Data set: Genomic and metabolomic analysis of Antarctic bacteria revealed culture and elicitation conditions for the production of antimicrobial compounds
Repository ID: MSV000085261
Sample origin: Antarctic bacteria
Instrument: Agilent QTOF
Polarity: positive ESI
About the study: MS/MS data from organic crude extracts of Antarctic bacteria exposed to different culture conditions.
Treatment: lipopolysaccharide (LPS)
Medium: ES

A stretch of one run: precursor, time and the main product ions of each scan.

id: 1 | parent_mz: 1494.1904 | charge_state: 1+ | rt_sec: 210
mz | relative abundance
---: | ---:
498.373 | 4
671.521 | 98
672.524 | 31
673.529 | 10
684.544 | 7
736.604 | 20
737.608 | 3
758.588 | 100
759.591 | 55
760.601 | 36
761.607 | 8
762.612 | 8
$$$$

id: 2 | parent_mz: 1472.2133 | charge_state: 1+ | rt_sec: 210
mz | relative abundance
---: | ---:
236.148 | 6
474.378 | 14
475.380 | 3
498.375 | 5
736.609 | 100
737.612 | 54
738.618 | 19
$$$$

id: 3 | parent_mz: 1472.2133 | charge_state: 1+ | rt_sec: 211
mz | relative abundance
---: | ---:
236.147 | 5
474.377 | 16
498.378 | 4
736.610 | 100
737.613 | 53
738.620 | 16
$$$$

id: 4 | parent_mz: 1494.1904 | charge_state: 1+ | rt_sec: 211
mz | relative abundance
---: | ---:
393.293 | 3
671.522 | 83
672.523 | 30
673.526 | 9
684.548 | 8
736.603 | 18
737.610 | 4
758.589 | 100
759.591 | 44
760.606 | 33
761.606 | 10
762.619 | 8
$$$$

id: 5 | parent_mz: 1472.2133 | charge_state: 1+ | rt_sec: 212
mz | relative abundance
---: | ---:
236.148 | 3
474.379 | 13
475.380 | 4
498.376 | 4
736.611 | 100
737.613 | 53
738.620 | 18
$$$$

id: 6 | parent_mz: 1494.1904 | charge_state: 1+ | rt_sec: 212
mz | relative abundance
---: | ---:
498.380 | 4
671.523 | 82
672.523 | 31
673.533 | 11
684.548 | 7
685.552 | 4
736.605 | 16
737.600 | 4
758.589 | 100
759.592 | 49
760.601 | 28
761.601 | 8
762.616 | 5
$$$$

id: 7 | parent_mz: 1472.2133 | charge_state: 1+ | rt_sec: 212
mz | relative abundance
---: | ---:
474.380 | 11
475.381 | 3
498.373 | 4
736.608 | 100
737.613 | 47
738.619 | 18
739.621 | 3
$$$$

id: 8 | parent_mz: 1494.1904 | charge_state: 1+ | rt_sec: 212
mz | relative abundance
---: | ---:
671.520 | 95
672.522 | 31
673.533 | 7
684.550 | 8
736.605 | 17
758.588 | 100
759.589 | 49
760.600 | 33
761.601 | 6
762.614 | 7
$$$$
